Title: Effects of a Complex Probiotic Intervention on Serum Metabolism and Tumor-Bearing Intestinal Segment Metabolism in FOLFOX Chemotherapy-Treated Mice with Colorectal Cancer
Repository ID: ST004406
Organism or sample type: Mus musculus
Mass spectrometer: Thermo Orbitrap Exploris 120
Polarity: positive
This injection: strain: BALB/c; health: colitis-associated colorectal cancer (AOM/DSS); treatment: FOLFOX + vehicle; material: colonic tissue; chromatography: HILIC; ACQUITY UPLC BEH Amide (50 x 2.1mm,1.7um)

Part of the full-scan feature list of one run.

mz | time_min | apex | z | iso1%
312.117 | 3.77 | 8.3e5 | - | -
242.115 | 3.77 | 5.7e5 | - | -
405.029 | 3.77 | 4.0e5 | - | -
334.098 | 3.77 | 3.5e5 | - | -
341.146 | 3.77 | 2.9e5 | - | -
311.983 | 3.77 | 2.6e5 | - | -
356.080 | 3.77 | 2.0e5 | - | -
173.103 | 3.77 | 1.7e5 | - | -
175.071 | 3.78 | 2.6e6 | - | -
214.006 | 3.78 | 1.1e6 | - | -
243.109 | 3.78 | 5.8e5 | - | -
246.181 | 3.78 | 5.4e5 | - | -
181.085 | 3.78 | 5.0e5 | - | -
284.160 | 3.78 | 4.3e5 | - | -
229.980 | 3.78 | 3.7e5 | - | -
157.061 | 3.78 | 2.9e5 | - | -
235.994 | 3.78 | 2.3e5 | - | -
252.033 | 3.78 | 1.7e5 | - | -
203.139 | 3.79 | 1.9e6 | - | -
156.149 | 3.79 | 5.7e5 | - | -
151.116 | 3.79 | 3.3e5 | - | -
269.074 | 3.79 | 2.8e5 | - | -
186.112 | 3.79 | 2.3e5 | - | -
346.172 | 3.79 | 2.0e5 | - | -
201.087 | 3.79 | 1.9e5 | - | -
303.177 | 3.79 | 1.7e5 | - | -
114.077 | 3.79 | 1.7e5 | - | -
298.983 | 3.79 | 1.7e5 | - | -
276.144 | 3.81 | 1.0e6 | - | -
347.043 | 3.81 | 4.0e5 | - | -
247.092 | 3.81 | 3.9e5 | - | -
369.025 | 3.81 | 3.3e5 | - | -
369.213 | 3.81 | 2.6e5 | - | -
353.057 | 3.81 | 2.2e5 | - | -
375.040 | 3.81 | 1.8e5 | - | -
176.066 | 3.82 | 3.5e5 | - | -
245.124 | 3.82 | 2.6e5 | - | -
602.308 | 3.82 | 1.9e5 | - | -
178.008 | 3.83 | 1.8e6 | - | -
334.186 | 3.83 | 1.5e6 | - | -
